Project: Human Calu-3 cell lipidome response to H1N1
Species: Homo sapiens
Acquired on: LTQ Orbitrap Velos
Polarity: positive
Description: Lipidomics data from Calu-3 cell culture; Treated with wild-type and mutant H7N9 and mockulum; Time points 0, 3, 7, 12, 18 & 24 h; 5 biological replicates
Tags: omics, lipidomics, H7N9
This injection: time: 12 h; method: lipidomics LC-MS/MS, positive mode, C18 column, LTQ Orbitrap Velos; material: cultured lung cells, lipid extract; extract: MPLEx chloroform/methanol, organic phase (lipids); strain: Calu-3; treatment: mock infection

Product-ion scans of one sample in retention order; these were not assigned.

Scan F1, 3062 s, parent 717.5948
184.004 <100>
185.101 <10>
265.009 <4>
295.113 <2>
379.211 <12>
508.327 <4>
619.616 <8>
645.891 <10>
699.645 <7>
700.661 <13>
717.604 <26>

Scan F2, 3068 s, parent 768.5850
184.083 <100>
185.101 <19>
186.048 <6>
384.370 <2>
483.744 <2>
627.690 <10>
668.543 <7>
669.454 <6>
670.661 <5>
671.644 <2>
679.537 <7>
709.538 <22>
710.224 <3>
740.436 <4>
752.219 <3>

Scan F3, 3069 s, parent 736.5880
184.004 <100>
185.069 <4>
186.054 <7>
187.066 <2>
482.394 <3>
483.288 <3>
553.632 <2>
638.424 <6>
639.217 <2>
677.676 <3>
679.088 <2>
718.622 <64>
719.361 <3>

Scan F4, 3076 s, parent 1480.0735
720.622 <71>
721.638 <82>
722.734 <15>
732.707 <3>
733.756 <6>
734.718 <15>
735.604 <10>
736.722 <3>
746.652 <4>
747.662 <7>
748.765 <3>
758.624 <68>
759.650 <100>
760.721 <25>
772.624 <11>
773.663 <19>
903.689 <5>
904.717 <6>
941.703 <5>
942.720 <7>
1420.145 <12>
1421.206 <4>

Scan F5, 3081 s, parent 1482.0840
125.001 <6>
150.898 <5>
184.073 <100>
185.077 <17>
187.902 <4>
213.763 <4>
228.853 <4>
333.104 <5>
346.201 <5>
408.188 <5>
464.186 <4>
635.013 <6>
830.480 <5>
1263.686 <5>
1298.397 <14>
1298.856 <7>
1372.468 <4>
1432.212 <5>

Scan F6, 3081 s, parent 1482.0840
716.741 <11>
720.684 <28>
721.599 <54>
722.719 <30>
723.689 <14>
732.734 <10>
733.643 <24>
735.685 <14>
736.547 <10>
737.715 <16>
747.753 <13>
748.680 <19>
758.616 <31>
759.660 <75>
760.642 <100>
761.667 <62>
762.675 <8>
766.585 <16>
775.827 <10>
780.672 <20>
1348.083 <8>
1422.139 <13>

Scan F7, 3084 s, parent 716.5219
184.003 <100>
434.520 <27>
504.400 <11>
524.555 <7>
575.560 <71>
576.807 <10>
699.677 <12>

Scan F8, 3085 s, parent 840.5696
184.045 <11>
355.287 <7>
476.204 <4>
478.499 <9>
502.284 <54>
503.428 <4>
504.350 <4>
523.594 <4>
555.124 <3>
575.642 <7>
584.382 <14>
655.662 <100>
657.875 <5>
684.457 <4>
685.226 <3>
742.810 <8>
767.694 <5>
780.653 <13>
781.647 <51>
782.634 <4>
796.639 <7>
822.732 <11>

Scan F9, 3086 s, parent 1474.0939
706.601 <3>
714.679 <14>
715.593 <16>
716.565 <100>
717.499 <4>
728.669 <5>
729.681 <3>
730.533 <12>
732.612 <11>
733.599 <3>
741.635 <4>
742.647 <19>
758.610 <99>
759.579 <26>
760.693 <4>
767.696 <5>
772.655 <17>
773.679 <3>
882.627 <3>
899.633 <5>
941.665 <11>
1415.091 <8>

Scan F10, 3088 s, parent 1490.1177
731.606 <3>
732.579 <81>
746.651 <14>
758.621 <100>
759.640 <2>
772.688 <13>
915.588 <5>
941.676 <6>
1431.130 <6>

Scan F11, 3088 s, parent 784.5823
184.083 <100>
185.014 <12>
501.179 <9>
505.211 <3>
528.138 <5>
721.459 <9>
725.475 <14>
748.647 <4>
766.782 <3>
777.554 <20>

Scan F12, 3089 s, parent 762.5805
125.000 <5>
184.073 <100>
185.077 <18>
186.078 <19>
187.081 <4>

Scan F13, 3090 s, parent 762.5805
184.004 <100>
185.022 <19>
186.127 <14>
187.054 <6>
577.590 <5>
579.476 <2>
621.586 <30>
622.599 <6>
635.050 <3>
664.691 <3>
703.610 <19>
719.530 <35>
720.595 <5>
744.682 <11>

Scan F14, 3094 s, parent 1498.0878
732.704 <18>
738.566 <6>
740.580 <100>
741.691 <5>
746.737 <9>
748.638 <5>
754.632 <12>
758.679 <88>
760.582 <6>
766.614 <58>
772.698 <11>
780.699 <25>
781.930 <9>
782.781 <7>
792.633 <17>
793.649 <8>
808.545 <8>
915.671 <8>
923.660 <5>
941.564 <14>
1117.497 <6>
1439.090 <6>

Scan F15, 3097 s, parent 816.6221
184.037 <40>
309.253 <5>
464.400 <11>
476.408 <9>
478.412 <13>
506.539 <11>
540.494 <12>
552.483 <8>
629.625 <5>
631.630 <81>
675.584 <100>
711.502 <9>
718.495 <67>
754.731 <10>
757.492 <35>
758.767 <32>
798.510 <6>

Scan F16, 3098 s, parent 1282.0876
522.482 <11>
523.679 <11>
672.966 <20>
701.210 <56>
722.419 <14>
758.791 <5>
943.916 <9>
1222.033 <21>
1261.970 <11>
1263.020 <20>
1265.069 <100>

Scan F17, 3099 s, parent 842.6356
184.001 <100>
283.320 <3>
396.360 <3>
459.418 <4>
478.434 <3>
502.516 <3>
556.971 <3>
560.325 <4>
569.215 <4>
586.396 <4>
657.686 <5>
675.693 <3>
705.716 <3>
717.467 <3>
744.765 <3>
765.529 <3>
782.649 <5>
783.664 <7>
786.708 <4>
824.673 <16>
827.236 <5>

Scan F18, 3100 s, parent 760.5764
184.020 <100>
185.029 <27>
186.026 <11>

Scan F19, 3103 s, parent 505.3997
419.306 <64>
435.324 <100>
446.365 <27>
447.507 <23>

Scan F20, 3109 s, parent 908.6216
291.024 <15>
342.130 <11>
356.025 <11>
502.334 <36>
504.488 <29>
505.485 <9>
547.373 <19>
565.306 <6>
606.616 <8>
626.408 <29>
629.452 <11>
666.867 <16>
706.620 <15>
723.866 <11>
726.576 <19>
745.738 <21>
746.457 <16>
848.576 <100>
872.631 <12>
890.792 <11>
891.609 <45>
900.465 <35>

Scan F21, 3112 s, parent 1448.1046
690.631 <87>
704.671 <14>
732.689 <2>
758.643 <100>
772.615 <15>
873.677 <4>
941.783 <10>
1389.239 <6>

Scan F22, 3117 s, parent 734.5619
184.011 <100>
184.974 <18>
482.680 <4>

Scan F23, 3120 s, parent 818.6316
184.049 <100>
314.248 <9>
425.260 <4>
452.418 <4>
581.648 <15>
612.510 <12>
613.856 <5>
635.601 <15>
636.803 <8>
677.721 <13>
712.527 <6>
718.535 <19>
720.540 <21>
748.724 <5>
759.712 <19>
761.571 <11>
784.954 <13>
790.589 <4>
791.777 <10>
801.020 <6>

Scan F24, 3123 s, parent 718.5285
184.095 <100>
185.066 <19>
247.154 <17>
265.151 <29>
377.854 <75>
395.295 <13>
397.817 <9>
434.458 <31>
446.277 <27>
451.343 <22>
515.616 <23>
535.334 <23>
549.312 <38>
577.916 <16>
591.622 <27>
636.542 <22>
658.319 <10>
659.621 <15>
674.775 <46>
682.640 <28>

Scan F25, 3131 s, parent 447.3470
141.139 <67>
148.993 <4>
289.105 <100>
307.188 <29>

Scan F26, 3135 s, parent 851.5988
462.417 <12>
541.392 <8>
567.518 <12>
596.711 <8>
666.486 <51>
667.762 <12>
679.569 <13>
683.363 <7>
689.369 <7>
702.625 <13>
710.545 <11>
727.670 <7>
728.482 <10>
752.576 <16>
753.744 <100>
764.401 <9>
765.629 <7>
777.617 <13>
792.584 <13>
810.346 <13>
819.625 <7>
833.557 <7>

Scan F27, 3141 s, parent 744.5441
167.108 <2>
184.077 <100>
185.094 <11>
211.006 <2>
386.308 <3>
458.372 <3>
560.637 <4>
597.592 <5>
602.679 <7>
603.670 <3>
604.336 <2>
606.298 <2>
645.666 <2>
647.631 <11>
669.619 <2>
684.538 <8>
685.750 <3>
725.614 <8>

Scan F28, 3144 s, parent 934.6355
219.104 <5>
242.082 <8>
426.004 <4>
504.291 <6>
512.321 <6>
566.330 <12>
613.552 <18>
635.276 <4>
751.786 <9>
773.640 <13>
780.430 <5>
800.986 <5>
822.593 <9>
823.574 <10>
834.313 <10>
874.514 <18>
875.804 <5>
877.318 <13>
878.715 <100>
879.613 <76>
902.568 <10>
916.736 <24>

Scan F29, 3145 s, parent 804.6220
184.064 <4>
313.919 <23>
343.380 <12>
373.960 <9>
444.186 <10>
475.514 <24>
522.267 <43>
621.558 <34>
658.555 <40>
663.471 <100>
681.399 <46>
745.689 <27>
760.658 <6>
761.481 <78>
768.854 <12>
776.508 <14>
784.774 <12>
786.673 <11>
795.263 <12>
804.616 <91>

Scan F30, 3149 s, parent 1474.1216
690.587 <70>
691.681 <3>
704.659 <11>
716.616 <42>
730.625 <4>
742.721 <6>
758.623 <42>
772.663 <9>
782.725 <3>
784.577 <100>
785.708 <2>
798.718 <20>
873.677 <7>
941.661 <4>
967.750 <12>
1414.983 <6>

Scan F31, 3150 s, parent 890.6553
549.272 <8>
568.345 <6>
585.857 <8>
592.575 <11>
666.354 <10>
705.702 <14>
707.563 <24>
766.080 <10>
792.838 <6>
803.581 <11>
804.864 <10>
807.556 <12>
830.767 <9>
831.679 <100>
832.635 <9>
833.646 <7>
834.445 <7>
844.678 <7>
846.643 <11>
847.519 <6>
866.829 <6>
872.776 <13>

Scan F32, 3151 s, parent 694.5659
125.000 <2>
184.073 <100>
185.077 <27>
186.077 <13>

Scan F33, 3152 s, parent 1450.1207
690.644 <16>
691.634 <18>
692.612 <100>
704.650 <3>
705.883 <3>
706.700 <10>
716.673 <5>
717.695 <5>
732.730 <3>
733.654 <6>
746.749 <4>
758.600 <86>
759.624 <25>
760.601 <6>
772.641 <18>
773.657 <5>
875.764 <3>
941.624 <14>
1391.134 <6>

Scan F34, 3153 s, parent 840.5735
183.994 <14>
446.479 <12>
464.662 <13>
507.290 <5>
518.360 <17>
550.522 <12>
555.376 <4>
556.308 <54>
655.632 <22>
727.513 <27>
741.532 <18>
758.370 <31>
777.958 <20>
781.580 <100>
783.536 <7>
822.887 <36>
823.689 <37>

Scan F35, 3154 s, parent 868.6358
184.011 <66>
254.092 <10>
490.293 <29>
491.358 <20>
502.332 <17>
504.570 <17>
522.315 <18>
541.518 <11>
564.757 <15>
584.286 <35>
585.412 <10>
601.527 <28>
602.971 <26>
641.648 <16>
683.546 <14>
781.707 <28>
806.611 <12>
808.660 <100>
809.641 <43>
812.704 <27>
850.517 <33>
851.427 <13>

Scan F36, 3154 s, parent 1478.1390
691.622 <3>
692.655 <76>
693.627 <100>
694.605 <18>
706.592 <14>
707.670 <10>
732.662 <19>
746.594 <24>
758.612 <8>
759.712 <5>
760.707 <7>
784.594 <52>
785.626 <80>
786.645 <26>
798.674 <10>
799.659 <16>
800.745 <5>
967.744 <4>
968.819 <9>
969.838 <4>
1418.269 <7>
1419.210 <5>

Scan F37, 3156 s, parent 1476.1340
690.630 <9>
691.743 <12>
692.622 <100>
693.569 <2>
706.614 <11>
716.567 <9>
717.614 <10>
718.765 <3>
730.593 <3>
758.631 <9>
759.698 <10>
760.767 <4>
784.640 <96>
785.639 <14>
786.694 <3>
798.648 <22>
799.676 <5>
875.790 <3>
967.683 <11>
968.782 <2>
1416.185 <2>
1417.158 <6>

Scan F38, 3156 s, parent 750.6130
91.054 <3>
93.070 <3>
95.085 <3>
105.070 <2>
119.086 <4>
124.999 <2>
184.073 <100>
185.077 <30>
186.077 <28>
187.081 <6>
266.284 <2>
267.286 <2>
385.272 <4>
386.276 <8>
387.280 <6>
652.482 <7>

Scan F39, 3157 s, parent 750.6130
184.065 <100>
185.047 <32>
186.062 <35>
186.916 <9>
283.230 <6>
286.998 <5>
295.212 <4>
389.236 <14>
495.447 <9>
499.385 <12>
555.534 <9>
609.823 <13>
625.677 <9>
626.740 <33>
652.585 <31>
653.583 <12>
669.644 <8>
691.516 <25>
707.564 <11>
708.216 <10>
718.549 <4>
732.344 <38>

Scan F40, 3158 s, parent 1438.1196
690.608 <7>
691.625 <10>
692.615 <100>
706.637 <12>
746.609 <77>
747.628 <13>
748.697 <2>
760.642 <15>
875.701 <3>
929.683 <11>
1379.191 <7>

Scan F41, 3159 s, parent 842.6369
184.021 <100>
413.277 <7>
490.156 <4>
504.430 <10>
543.276 <6>
558.252 <4>
641.341 <6>
656.918 <10>
657.663 <81>
660.755 <8>
701.728 <8>
716.820 <6>
744.691 <5>
767.183 <6>
783.627 <44>
786.701 <5>
797.486 <3>
799.684 <4>
824.752 <22>
825.743 <6>

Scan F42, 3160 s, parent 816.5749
166.095 <3>
184.032 <100>
223.133 <7>
465.450 <4>
550.329 <11>
718.529 <10>
757.750 <3>
773.450 <15>
800.392 <9>

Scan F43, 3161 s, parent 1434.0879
690.854 <7>
692.609 <80>
693.641 <3>
702.650 <4>
706.771 <18>
716.585 <76>
717.601 <93>
718.690 <43>
730.731 <17>
731.768 <10>
732.702 <2>
742.587 <100>
743.359 <6>
744.598 <5>
756.657 <12>
845.778 <3>
875.769 <6>
899.802 <5>
900.731 <8>
901.615 <3>
925.833 <9>
1375.092 <6>

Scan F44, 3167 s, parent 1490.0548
364.253 <24>
385.367 <18>
601.560 <100>
704.634 <9>
705.607 <16>
706.614 <16>
716.592 <14>
717.615 <19>
730.765 <10>
731.765 <10>
732.644 <41>
742.559 <93>
743.641 <11>
746.533 <14>
747.565 <16>
748.623 <85>
758.639 <46>
772.671 <25>
773.733 <23>
784.636 <34>
785.711 <14>
964.922 <15>

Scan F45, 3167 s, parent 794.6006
183.967 <100>
184.981 <25>
186.027 <9>
611.566 <14>
614.605 <3>
653.571 <11>
735.538 <77>

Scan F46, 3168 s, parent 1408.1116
690.600 <3>
691.927 <7>
692.620 <100>
706.615 <11>
716.588 <73>
717.655 <5>
718.677 <2>
730.577 <12>
875.729 <5>
899.649 <10>
1349.173 <6>

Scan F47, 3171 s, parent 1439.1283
482.515 <2>
692.648 <79>
693.607 <100>
694.628 <34>
706.691 <14>
707.761 <10>
746.764 <53>
747.676 <61>
748.689 <17>
760.784 <8>
761.700 <16>
762.739 <4>
929.656 <13>
930.867 <8>
931.781 <4>
1380.276 <5>
1381.232 <9>

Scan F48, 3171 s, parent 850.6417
267.880 <17>
544.538 <21>
560.543 <11>
566.386 <31>
611.552 <15>
639.068 <20>
651.419 <12>
665.732 <75>
666.641 <23>
667.410 <42>
709.651 <16>
752.897 <36>
763.678 <58>
768.651 <17>
776.726 <12>
790.810 <14>
791.688 <100>
813.485 <11>
832.145 <19>
832.783 <12>
834.349 <22>
836.851 <11>

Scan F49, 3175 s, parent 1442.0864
117.857 <4>
142.008 <4>
154.027 <4>
184.073 <100>
185.077 <19>
186.076 <14>
202.168 <4>
235.053 <4>
300.077 <4>
327.343 <4>
354.171 <4>
427.473 <5>
466.783 <4>
636.154 <4>
1155.792 <5>
1262.797 <6>
1263.377 <6>
1263.627 <6>
1268.983 <5>
1297.775 <17>
1416.544 <5>

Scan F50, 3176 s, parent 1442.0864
692.605 <48>
693.624 <76>
694.657 <100>
695.566 <35>
696.585 <8>
706.698 <6>
707.668 <11>
708.629 <11>
709.629 <4>
720.718 <6>
746.641 <6>
747.707 <46>
748.644 <74>
749.661 <40>
750.700 <4>
762.746 <18>
763.729 <12>
829.850 <4>
929.713 <4>
931.942 <13>
932.731 <17>
1382.141 <13>

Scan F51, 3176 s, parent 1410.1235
692.606 <100>
693.607 <71>
694.633 <13>
706.626 <12>
707.599 <8>
708.666 <2>
716.600 <34>
717.596 <50>
718.630 <52>
730.638 <7>
731.645 <10>
732.649 <8>
875.771 <5>
876.684 <5>
899.718 <4>
900.693 <8>
901.755 <4>
1350.047 <5>
1351.137 <5>

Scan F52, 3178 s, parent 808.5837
184.025 <33>
384.416 <4>
448.287 <3>
616.765 <3>
628.669 <100>
630.708 <17>
646.716 <36>
748.518 <4>
749.732 <5>
790.671 <9>

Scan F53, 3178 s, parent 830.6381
183.997 <46>
226.075 <9>
265.119 <9>
339.281 <17>
518.224 <12>
520.294 <38>
521.225 <31>
533.296 <27>
534.307 <74>
535.356 <35>
572.443 <11>
590.220 <12>
617.268 <17>
638.711 <8>
646.425 <9>
647.534 <59>
694.316 <15>
707.560 <10>
747.474 <11>
771.544 <100>
775.314 <12>
813.567 <14>

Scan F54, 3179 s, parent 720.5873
184.080 <100>
185.093 <18>
186.159 <5>
225.104 <4>
373.228 <5>
380.433 <7>
401.266 <2>
463.462 <2>
579.651 <2>
597.752 <10>
622.515 <3>
643.721 <4>
649.724 <3>
677.480 <3>

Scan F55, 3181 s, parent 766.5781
184.030 <100>
185.014 <17>
481.553 <2>
526.336 <5>
527.383 <10>
626.656 <19>
669.549 <21>
749.763 <2>

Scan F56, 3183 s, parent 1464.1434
691.752 <6>
692.587 <100>
705.952 <3>
706.640 <12>
716.549 <16>
717.613 <14>
718.595 <36>
732.700 <4>
746.635 <29>
747.617 <18>
748.642 <5>
760.679 <5>
761.668 <3>
772.611 <92>
773.685 <6>
786.624 <17>
875.673 <4>
929.616 <4>
930.854 <3>
955.731 <14>
1404.400 <3>
1405.165 <8>

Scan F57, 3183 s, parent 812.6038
184.041 <100>
185.131 <23>
186.165 <12>
207.965 <43>
449.307 <6>
454.324 <3>
492.482 <2>
605.610 <56>
606.885 <3>
627.614 <35>
645.592 <9>
671.398 <5>
672.052 <2>
689.632 <3>
714.640 <23>
725.660 <49>
753.531 <23>
769.554 <3>
782.682 <3>
795.814 <2>
803.522 <3>

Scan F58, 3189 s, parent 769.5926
184.035 <100>
185.087 <29>
186.126 <10>
349.307 <5>
500.274 <3>
528.507 <7>
552.515 <9>
586.474 <3>
609.735 <2>
628.761 <11>
659.643 <6>
671.648 <37>
709.424 <6>
710.564 <50>
751.407 <10>

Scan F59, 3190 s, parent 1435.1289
692.623 <6>
693.614 <5>
716.649 <15>
717.672 <20>
718.631 <100>
719.614 <27>
720.641 <6>
730.644 <3>
731.661 <4>
732.643 <14>
733.711 <3>
742.644 <4>
743.727 <3>
900.742 <3>
901.760 <8>
1376.137 <2>
1377.170 <2>

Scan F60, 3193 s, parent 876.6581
492.283 <11>
566.286 <12>
590.600 <12>
594.428 <14>
603.655 <9>
605.631 <83>
606.526 <20>
607.476 <9>
666.040 <10>
691.013 <13>
691.833 <29>
693.564 <23>
734.537 <10>
752.595 <8>
778.681 <26>
779.303 <9>
789.825 <30>
791.449 <12>
794.677 <100>
816.687 <40>
817.656 <70>
858.862 <20>

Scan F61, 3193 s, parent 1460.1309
692.609 <100>
693.612 <86>
694.607 <18>
706.572 <11>
707.645 <9>
716.652 <11>
717.687 <11>
718.628 <66>
732.605 <7>
742.631 <60>
743.682 <14>
756.711 <9>
766.624 <54>
767.633 <72>
768.686 <32>
780.655 <10>
781.737 <14>
925.701 <10>
949.787 <6>
950.806 <11>
1400.205 <6>
1401.235 <7>

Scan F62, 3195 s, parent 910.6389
408.242 <18>
464.420 <17>
502.529 <16>
541.341 <20>
542.857 <20>
621.509 <35>
628.300 <29>
629.997 <22>
642.420 <15>
649.846 <18>
650.586 <17>
693.448 <28>
711.985 <24>
716.686 <23>
765.107 <18>
787.562 <43>
793.665 <19>
810.869 <17>
850.658 <100>
851.530 <75>
878.181 <22>
892.818 <65>

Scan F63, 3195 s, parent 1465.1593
692.637 <74>
693.594 <100>
694.726 <18>
706.694 <11>
707.639 <9>
718.628 <90>
719.617 <79>
720.635 <25>
732.708 <10>
733.692 <17>
746.602 <59>
747.624 <70>
748.578 <15>
760.678 <21>
761.669 <15>
772.613 <55>
773.683 <67>
774.727 <20>
786.703 <14>
787.632 <13>
930.780 <15>
956.698 <11>
